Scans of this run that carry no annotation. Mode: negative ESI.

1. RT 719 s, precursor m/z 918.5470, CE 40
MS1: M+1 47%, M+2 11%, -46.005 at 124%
906.9936 21 / 877.2731 21 / 774.0552 17 / 741.9915 26 / 655.0446 16 /
629.0269 16 / 627.0831 14 / 604.0065 20 / 569.0443 14 / 559.0338 24 /
530.9898 15 / 516.0004 25 / 453.0264 20 / 449.9989 20 / 407.9937 14 /
336.9879 23 / 194.9907 23 / 112.9848 100

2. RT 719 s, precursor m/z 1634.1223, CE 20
1634.1155 28 / 1014.3498 4 / 885.5514 7 / 861.5407 3 / 859.5349 30 /
850.5682 3 / 831.2245 3 / 830.2623 2 / 829.5680 9 / 829.0516 3 /
828.5617 100 / 828.4283 6 / 803.4059 4 / 763.5005 4 / 740.5067 2 /
685.4569 5 / 178.4116 3 / 152.9917 9

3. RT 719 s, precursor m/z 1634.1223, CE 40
1599.0723 2 / 1574.0648 4 / 1092.0123 4 / 995.0425 3 / 915.8131 8 /
885.5380 3 / 860.5473 2 / 859.5334 17 / 859.4767 2 / 833.3708 3 /
829.5643 12 / 828.5632 100 / 792.5429 3 / 790.5417 4 / 779.5316 3 /
740.4865 3 / 646.1679 4 / 579.2994 4

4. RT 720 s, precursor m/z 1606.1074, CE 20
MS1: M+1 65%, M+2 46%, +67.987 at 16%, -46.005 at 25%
1606.1198 89 / 1566.7897 13 / 877.5785 16 / 871.5243 16 / 851.5660 43 /
850.5546 62 / 833.5085 19 / 830.5642 24 / 829.5699 21 / 828.5516 30 /
800.5446 59 / 790.5307 25 / 774.5364 86 / 773.5348 100 / 740.5237 19 /
714.5027 25 / 431.0096 31 / 201.1943 29

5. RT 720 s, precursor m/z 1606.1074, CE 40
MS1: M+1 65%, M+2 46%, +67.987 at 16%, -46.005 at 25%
1586.1892 9 / 1586.0696 11 / 876.5832 14 / 850.5635 15 / 833.5087 25 /
831.5549 15 / 830.5667 26 / 829.5610 17 / 817.5539 12 / 790.5358 73 /
774.5333 64 / 773.5300 100 / 772.5288 21 / 750.0264 18 / 740.5176 56 /
714.4722 9 / 389.7119 11 / 253.2213 16

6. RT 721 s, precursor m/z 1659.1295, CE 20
1659.1244 70 / 1642.5105 12 / 1580.7363 10 / 1109.1414 14 / 885.5506 10 /
877.5806 17 / 852.5417 10 / 851.5631 17 / 851.5258 13 / 850.5516 10 /
830.5561 15 / 829.5716 39 / 828.5624 100 / 827.5552 10 / 826.5614 12 /
767.5403 9 / 766.5367 14 / 288.2949 12

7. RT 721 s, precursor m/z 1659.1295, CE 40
1541.1078 5 / 1518.2013 7 / 1120.9950 6 / 886.5539 5 / 885.5487 9 /
884.5327 11 / 852.5553 5 / 829.5645 32 / 828.5598 100 / 827.5552 7 /
816.5569 5 / 767.5463 6 / 767.4973 5 / 682.9944 5 / 594.5599 7 /
540.9891 13 / 389.0004 8 / 215.0919 10

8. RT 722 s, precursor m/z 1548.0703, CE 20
1548.0588 7 / 1488.0956 2 / 1469.7936 5 / 1466.6119 3 / 859.5402 4 /
829.5617 5 / 775.5379 3 / 774.5309 11 / 773.8333 2 / 773.5336 100 /
758.5042 4 / 756.5605 3 / 747.4755 2 / 587.0539 3 / 555.0474 3 /
472.0103 3 / 453.0320 5 / 127.0983 8

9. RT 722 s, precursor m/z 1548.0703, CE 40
1497.6317 6 / 1251.3540 5 / 890.0286 4 / 860.5280 6 / 859.5359 10 /
834.5204 4 / 828.5632 4 / 774.5400 14 / 774.4972 5 / 773.6931 5 /
773.5341 100 / 772.5347 3 / 436.9962 4 / 410.1260 6 / 317.2095 3 /
281.2472 15 / 241.2126 7 / 231.0069 4

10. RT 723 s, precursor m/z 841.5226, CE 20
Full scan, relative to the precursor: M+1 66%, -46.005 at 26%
841.5220 14 / 791.5466 17 / 783.0301 8 / 783.0001 12 / 774.5330 32 /
773.5345 100 / 758.5065 8 / 737.4354 9 / 561.9732 9 / 534.9757 9 /
523.0206 9 / 440.9651 15 / 372.0247 11 / 318.0656 12 / 314.1445 10 /
281.2466 29 / 270.9943 12 / 135.0058 12

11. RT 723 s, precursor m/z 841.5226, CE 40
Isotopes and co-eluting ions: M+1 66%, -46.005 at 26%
781.6476 5 / 631.0165 7 / 596.9904 6 / 547.9944 11 / 535.0003 5 /
517.9708 5 / 439.0021 6 / 432.7620 8 / 424.9427 6 / 398.0309 5 /
380.2431 5 / 380.0046 11 / 327.2297 9 / 289.2928 5 / 281.2487 100 /
269.9542 10 / 255.2333 10 / 116.0764 7

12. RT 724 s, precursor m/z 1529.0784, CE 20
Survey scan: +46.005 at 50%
1529.0729 66 / 1470.0172 6 / 1091.3798 5 / 1071.5657 6 / 969.0767 9 /
789.5264 11 / 774.5297 12 / 773.5323 100 / 771.5146 6 / 763.5041 7 /
762.5029 5 / 747.5167 5 / 740.5485 17 / 738.9885 12 / 736.4899 9 /
304.9759 7 / 274.9986 9 / 154.0432 10

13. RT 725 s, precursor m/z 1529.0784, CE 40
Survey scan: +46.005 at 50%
1403.1245 7 / 1241.0612 6 / 1025.0229 5 / 975.0812 5 / 892.9865 5 /
786.5388 6 / 774.5270 11 / 773.5326 100 / 763.5088 11 / 762.5051 5 /
747.5193 7 / 740.5433 13 / 688.4922 4 / 637.9116 5 / 568.0076 6 /
329.2522 5 / 281.2483 27 / 197.0051 8

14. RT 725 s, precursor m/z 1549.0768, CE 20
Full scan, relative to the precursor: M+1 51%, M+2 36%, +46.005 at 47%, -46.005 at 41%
1549.0908 25 / 1463.0011 6 / 1092.1155 6 / 826.5473 6 / 811.5359 6 /
785.5276 4 / 784.5066 12 / 774.5360 72 / 773.9975 5 / 773.5329 100 /
771.5198 20 / 742.5502 5 / 741.5455 5 / 740.5460 11 / 601.0221 8 /
478.1945 13 / 282.2518 4 / 252.6783 5

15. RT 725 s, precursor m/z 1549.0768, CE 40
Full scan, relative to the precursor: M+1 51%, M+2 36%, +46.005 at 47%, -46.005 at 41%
1465.8123 5 / 859.5308 6 / 831.5598 6 / 800.5414 5 / 799.5477 6 /
775.5263 11 / 774.5350 92 / 773.5347 100 / 773.4575 8 / 762.5060 10 /
747.5135 7 / 741.5404 12 / 740.5330 7 / 695.4597 10 / 607.0429 6 /
316.9804 8 / 281.2419 9 / 255.2358 6

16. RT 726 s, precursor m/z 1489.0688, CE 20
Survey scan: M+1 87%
1489.0776 20 / 1409.0660 6 / 1233.9946 7 / 1148.0677 6 / 870.6154 10 /
825.5218 10 / 800.4922 5 / 773.5242 9 / 750.0844 5 / 748.5168 20 /
747.5200 100 / 746.4897 6 / 740.5491 63 / 669.0168 10 / 643.7836 7 /
288.2887 12 / 220.1264 5 / 176.8381 14

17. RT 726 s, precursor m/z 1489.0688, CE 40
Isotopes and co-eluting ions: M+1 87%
1302.8773 5 / 953.3694 4 / 773.5276 4 / 748.5182 19 / 747.5186 100 /
746.4876 4 / 741.5519 12 / 740.5437 59 / 740.4766 5 / 733.4891 9 /
675.0030 8 / 645.4429 8 / 428.9948 5 / 407.2245 8 / 318.0330 4 /
281.2411 9 / 255.2301 7 / 129.9994 9

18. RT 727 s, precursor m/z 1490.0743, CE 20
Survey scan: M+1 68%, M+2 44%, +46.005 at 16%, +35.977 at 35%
1490.0791 60 / 1346.1750 16 / 800.5402 18 / 774.5389 34 / 773.5289 17 /
760.5473 24 / 758.4823 11 / 748.5167 100 / 747.5151 85 / 747.0927 11 /
746.4978 18 / 742.5522 11 / 741.5445 43 / 740.5452 63 / 735.5273 16 /
716.4732 10 / 624.3284 10 / 527.0279 23

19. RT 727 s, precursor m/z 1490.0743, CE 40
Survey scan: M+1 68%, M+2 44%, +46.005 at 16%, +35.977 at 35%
1490.0797 15 / 984.9850 13 / 900.0612 11 / 800.5428 16 / 775.2435 14 /
768.4774 10 / 748.5178 100 / 747.5176 80 / 742.5580 15 / 741.5485 58 /
740.5431 88 / 720.5030 34 / 672.4698 12 / 625.0244 12 / 434.0056 18 /
288.2924 14 / 256.2389 37 / 241.2151 28

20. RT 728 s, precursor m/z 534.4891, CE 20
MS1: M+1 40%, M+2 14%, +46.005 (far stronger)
474.9980 59 / 451.8672 13 / 382.2940 8 / 367.0432 15 / 347.0158 97 /
344.9802 49 / 336.0879 13 / 336.0065 93 / 330.9962 42 / 326.9543 66 /
296.2541 100 / 244.9901 59 / 217.7766 11 / 216.8080 24 / 207.2556 12 /
206.1509 21 / 205.7668 8 / 198.9768 20

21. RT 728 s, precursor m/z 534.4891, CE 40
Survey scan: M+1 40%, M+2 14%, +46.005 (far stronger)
484.3719 21 / 474.6523 19 / 443.0437 8 / 442.9988 90 / 387.9360 36 /
358.9913 15 / 338.1817 12 / 337.7727 8 / 337.2617 10 / 325.8731 13 /
305.0012 100 / 264.9851 31 / 230.2696 11 / 230.2115 9 / 225.0667 48 /
205.0841 53 / 203.9951 9 / 169.0098 60

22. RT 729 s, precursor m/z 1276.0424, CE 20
1276.0342 2 / 1258.1108 2 / 1258.0336 1 / 1256.0502 2 / 1226.0889 2 /
992.1070 3 / 774.5396 1 / 741.7736 1 / 741.5471 8 / 740.8155 3 /
740.7477 1 / 740.7220 1 / 740.5445 100 / 739.5357 3 / 696.8893 1 /
655.0132 1 / 332.1098 1 / 327.6771 2

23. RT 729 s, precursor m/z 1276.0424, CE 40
962.0203 4 / 741.5522 17 / 740.9725 2 / 740.5433 100 / 590.0300 3 /
582.7495 2 / 511.1304 2 / 506.5351 4 / 498.3222 2 / 489.0152 3 /
393.0398 3 / 389.0112 3 / 377.2062 8 / 288.2909 12 / 242.2153 2 /
241.2159 3 / 210.9865 2 / 112.9836 2

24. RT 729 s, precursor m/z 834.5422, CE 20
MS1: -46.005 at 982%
815.0577 17 / 775.5390 8 / 774.5424 100 / 764.8004 6 / 755.0113 6 /
749.1093 8 / 674.0350 10 / 626.6891 7 / 522.1299 7 / 490.3283 7 /
416.2260 8 / 401.2377 7 / 389.2865 12 / 327.2304 8 / 303.2236 8 /
301.2184 23 / 286.9857 10 / 152.9941 15

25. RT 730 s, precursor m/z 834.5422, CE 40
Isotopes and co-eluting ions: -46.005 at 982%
786.9941 31 / 627.9940 30 / 616.4119 29 / 438.2697 44 / 401.2426 54 /
392.2266 25 / 302.2158 26 / 301.2197 71 / 283.2641 76 / 281.2481 25 /
280.2348 54 / 279.2277 31 / 256.2351 100 / 255.2308 55 / 241.0111 28 /
224.0698 21 / 183.0992 27 / 152.9916 40

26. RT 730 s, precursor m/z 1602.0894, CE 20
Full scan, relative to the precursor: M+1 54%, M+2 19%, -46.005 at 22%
1602.0803 8 / 1096.9814 4 / 862.6715 4 / 861.5349 12 / 861.2229 6 /
860.9973 3 / 860.5370 70 / 860.0807 5 / 859.6713 6 / 859.5339 100 /
845.5291 3 / 828.5454 4 / 808.6859 3 / 808.5300 3 / 800.5562 4 /
741.5481 5 / 537.8710 10 / 207.8868 10

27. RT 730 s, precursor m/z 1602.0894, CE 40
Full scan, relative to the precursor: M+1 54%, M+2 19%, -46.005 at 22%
1494.1573 7 / 1327.7959 7 / 1042.0702 4 / 966.4778 6 / 861.5341 12 /
860.5401 100 / 859.5297 97 / 828.5522 4 / 827.5497 3 / 820.5343 5 /
816.5569 5 / 773.5240 7 / 632.0098 4 / 631.0244 12 / 288.2884 5 /
281.2375 8 / 241.2155 5 / 170.5073 3

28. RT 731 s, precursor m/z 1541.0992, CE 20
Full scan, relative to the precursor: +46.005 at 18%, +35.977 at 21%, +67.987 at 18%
1541.1005 35 / 1478.8704 7 / 1442.0657 5 / 1437.0676 5 / 1395.0941 4 /
800.5439 20 / 800.4518 4 / 799.9390 5 / 799.5480 100 / 799.0069 5 /
797.5316 5 / 787.0139 7 / 759.5195 6 / 741.5498 6 / 740.5432 34 /
700.4941 10 / 307.2596 7 / 270.9956 11

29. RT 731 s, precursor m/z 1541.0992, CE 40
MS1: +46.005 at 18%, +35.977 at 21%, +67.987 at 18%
1291.0652 8 / 1290.8945 4 / 1178.0059 4 / 882.9780 3 / 804.6568 3 /
799.5505 100 / 797.5201 8 / 792.5272 7 / 746.5073 5 / 741.5507 11 /
740.5454 38 / 714.5002 5 / 645.4423 5 / 642.0200 4 / 580.9733 5 /
547.0154 9 / 288.2882 7 / 281.2464 19

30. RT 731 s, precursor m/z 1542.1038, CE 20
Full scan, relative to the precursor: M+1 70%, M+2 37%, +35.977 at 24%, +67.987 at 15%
1542.0967 35 / 1407.8542 10 / 1171.0759 12 / 1161.0040 11 / 801.5464 11 /
800.5545 93 / 800.1367 10 / 799.5486 100 / 797.5144 17 / 773.5344 13 /
767.4986 20 / 766.5327 15 / 760.5089 11 / 741.5399 20 / 740.5468 33 /
408.0119 15 / 365.0014 13 / 303.0083 15

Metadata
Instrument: Agilent 6560 Ion Mobility
Sample: run type: pooled QC; method: negative mode, DDA, reversed phase lipidomics; chromatography: Reversed phase; Thermo Hypersil GOLD aQ (100 x 2.1mm,1.9um); material: Kidney
Project: Hypertonic stress promotes intracellular lipid accumulation via glutamine anaplerosis
